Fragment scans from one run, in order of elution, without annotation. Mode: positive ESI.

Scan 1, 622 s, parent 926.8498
major	909.779 627.525 653.540 626.522 652.536 578.521
moderate	579.523 604.536 605.539 577.513 603.529 576.504 625.514 629.541 628.538 651.534 602.521 314.258
minor	891.760 313.254 575.501 339.288 340.292 923.848 315.264 601.514

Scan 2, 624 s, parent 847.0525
major	573.486 549.486 575.505 547.471
moderate	601.516 577.514 829.731 579.541 551.495
minor	551.513 263.242 245.233 550.465 521.460 313.293

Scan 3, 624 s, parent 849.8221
major	576.504 575.501 552.504 550.489 551.501 578.519
moderate	549.487 577.516 604.537 832.746
minor	603.533 847.059 263.237 548.475 313.274 239.236 814.733

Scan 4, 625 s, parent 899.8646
major	578.520 577.518 882.761 626.520
moderate	600.505 625.518 552.502 599.500 551.502 287.236 601.518
minor	580.534 313.272 269.224 339.288 203.178 288.239 603.526 602.517 576.502 598.488 579.529 314.276 881.847 864.748 270.228 896.911 340.292

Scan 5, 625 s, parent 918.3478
major	613.889 918.348
moderate	614.896 612.884

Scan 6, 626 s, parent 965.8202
major	965.822 880.742
minor	905.763 59.064 907.773 907.731

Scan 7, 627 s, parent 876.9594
major	603.522 577.507 602.519 576.503 579.521 578.518 859.763 575.500 601.517
moderate	605.539 604.536
minor	841.754 873.992 263.236 264.240 265.250 574.490 314.277 313.273 552.503 553.507 340.290

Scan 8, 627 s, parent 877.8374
major	578.514 603.523 577.509 604.527 579.522 580.526 576.504 602.521
moderate	860.767 575.501 601.516
minor	605.537 606.541 842.753 874.983

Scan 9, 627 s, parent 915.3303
major	915.332 611.879 610.871
moderate	612.884 613.890
minor	609.865 614.892

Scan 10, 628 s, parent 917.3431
major	917.343 612.884 613.890
moderate	611.879 614.894

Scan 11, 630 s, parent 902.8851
major	603.525 602.520 885.778 605.539 604.536 601.513 629.541
moderate	600.506 628.537 578.521 579.524 577.515 867.770 599.503 607.555 627.533
minor	606.554 576.506 899.924 339.289 263.236 289.253 340.292 290.255 265.251 575.500 884.776 264.240

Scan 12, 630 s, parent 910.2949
major	910.294
moderate	607.852 606.842 605.833
minor	609.863 608.858 611.876 905.758 627.543 610.882 625.517 891.778 892.789 612.884 905.786 610.861 603.539 905.733 289.257 613.899 599.505 628.514 577.503 628.544 630.576 604.531 653.539 579.515 591.531 623.507 339.284 606.555 628.638 604.811 651.553

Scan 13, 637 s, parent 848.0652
major	575.505 549.476 576.507
moderate	550.496 574.487 577.515 548.478 760.574 573.491 602.504 573.464 547.487 601.498 591.519 547.469
minor	578.499 551.512 602.542 574.516 565.523 551.496 549.513 830.827 760.606 588.553 552.509 548.508

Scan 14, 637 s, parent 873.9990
major	576.502 600.499 575.503 856.740
moderate	599.497 574.499 578.513 602.509 573.481 601.511 617.625
minor	855.744 577.537 856.788 265.271 758.529 574.475 856.827 602.531 615.622 856.773 786.561 578.539 616.626 616.615 573.516 838.739 786.612 264.266 261.235 266.267 552.488

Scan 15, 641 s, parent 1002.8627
major	1002.848
minor	116.144 657.577 603.527 341.310 118.084 681.601 655.580 961.837 942.791 915.912 681.568 653.548 999.633 629.540 925.791 681.558 657.547 680.586 655.558 144.101 577.527 88.116 102.093 943.835 897.912 703.582 701.547 651.544 647.486

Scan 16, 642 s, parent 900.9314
major	601.517 603.533
moderate	883.770 627.534 577.515 599.502
minor	579.531 575.503 618.611

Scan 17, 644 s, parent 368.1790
major	88.114 89.118
minor	287.275 147.116 161.130 159.113 102.129 351.232 323.322 215.172 116.146 90.125

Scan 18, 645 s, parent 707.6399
major	707.645
moderate	59.063 184.069
minor	690.742 369.368 690.697 88.115 675.707 369.335 648.548 369.348

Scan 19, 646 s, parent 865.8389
major	592.535 566.519 578.520 591.532
moderate	565.517 577.515 564.502 580.538 552.505 606.554 563.504
minor	551.503 579.534 605.547 594.548 848.780

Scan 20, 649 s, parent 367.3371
major	88.113
moderate	89.116 367.337
minor	322.312

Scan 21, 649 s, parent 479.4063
major	88.113
moderate	89.116

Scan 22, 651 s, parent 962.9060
major	962.902
moderate	102.128
minor	945.808 927.789 74.098 88.113

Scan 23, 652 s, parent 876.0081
major	602.522 576.505 578.520 575.494 577.513
moderate	601.516 858.760 604.539
minor	603.529

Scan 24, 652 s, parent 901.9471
major	602.518 604.534 601.512
moderate	603.528 884.783 578.521 883.782
minor	600.513 628.525 627.530 884.893 577.529 576.510 577.499 599.505 866.774

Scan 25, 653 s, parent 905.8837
major	606.550 604.536 605.547 603.532
moderate	608.566 632.567 607.566 578.521 888.808 631.564 576.505
minor	577.518 902.941 575.502 580.536 265.252

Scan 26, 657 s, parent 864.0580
major	590.559 564.542 563.535 589.555
moderate	846.787 578.519 577.517
minor	604.542 566.562 592.576

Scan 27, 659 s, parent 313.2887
major	149.022 313.289 91.056
moderate	205.086 105.030
minor	295.253 163.144 239.067 121.099 123.109 277.190 121.030 269.043 255.048 229.199 145.098 149.130 257.223 243.194 217.191 203.180 175.150 269.036 269.051

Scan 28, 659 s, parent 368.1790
major	88.113 89.116
minor	90.120 323.317

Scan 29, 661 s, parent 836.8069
major	563.539 537.520
moderate	577.516 819.767 565.557
minor	551.500 819.811 549.489 184.074 591.577

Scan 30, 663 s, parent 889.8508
major	605.546 592.571 590.557 607.564 591.568 872.812 589.553
moderate	616.572 602.520 633.579 615.570 618.591 577.517 601.517 604.532
minor	588.543 603.536 566.545 565.557 579.529 644.599 576.509 587.531

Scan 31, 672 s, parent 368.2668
major	88.112 368.266 89.117
minor	199.959 90.121 351.221 323.310

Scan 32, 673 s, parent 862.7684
major	563.505 589.514 577.518
moderate	565.517 780.552 603.534 575.505 845.891
minor	591.547 804.574 845.711 827.875 561.470 813.808 804.529 845.782 802.456 845.753 605.550 549.483 561.496 591.505 564.471 551.510 589.594 575.480 827.836 845.835

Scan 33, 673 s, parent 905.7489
major	905.761
moderate	606.553
minor	604.540 605.547 603.533 632.570 578.523 623.496 888.818 608.560 607.556 631.567 625.512 577.524

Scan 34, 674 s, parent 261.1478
major	98.978 99.978
moderate	158.999 201.087 201.113 141.002 226.111 201.026 201.053 141.009 121.066
minor	159.039

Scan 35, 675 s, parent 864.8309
major	591.569 565.549
moderate	577.517 563.536 847.804
minor	593.577 847.842 619.604 605.548 782.553 579.518 815.830

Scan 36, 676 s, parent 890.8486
major	890.837
moderate	617.581 591.564 593.581
minor	603.529 589.557 873.826 645.616 619.598 575.501 577.512 647.637

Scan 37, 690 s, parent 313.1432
major	149.022 91.054 313.139
moderate	205.084 239.066
minor	269.042 105.027 296.194 226.993 296.231

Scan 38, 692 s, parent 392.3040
major	149.023 150.026
moderate	167.033
minor	280.162 168.037 279.159 71.087

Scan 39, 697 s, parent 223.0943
major	149.022
moderate	177.054 181.975 121.958 163.970 164.953 139.964
minor	104.991 205.087 162.967 102.965 121.028 205.104 163.955 62.928

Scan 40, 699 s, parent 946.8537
major	649.593 647.580 369.354
moderate	623.580 578.521 647.632 929.862 673.646 673.618 601.536 603.530 651.602 929.827
minor	604.536 579.518 672.641 647.654 673.563 229.204 673.677 535.442 929.796 782.555 649.667 647.522 561.478 551.513 273.263

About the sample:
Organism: Homo sapiens
Study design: Serum from people with fatty liver disease (NAFLD/NASH) was collected at baseline and after 1 and 12 months of subcutaneous leptin treatment. The study asks how the serum metabolome changes during leptin administration.
This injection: material: serum; time: 12 months; method: positive mode QTOF; clinical group: fatty liver disease (NAFLD); treatment: subcutaneous leptin
Title: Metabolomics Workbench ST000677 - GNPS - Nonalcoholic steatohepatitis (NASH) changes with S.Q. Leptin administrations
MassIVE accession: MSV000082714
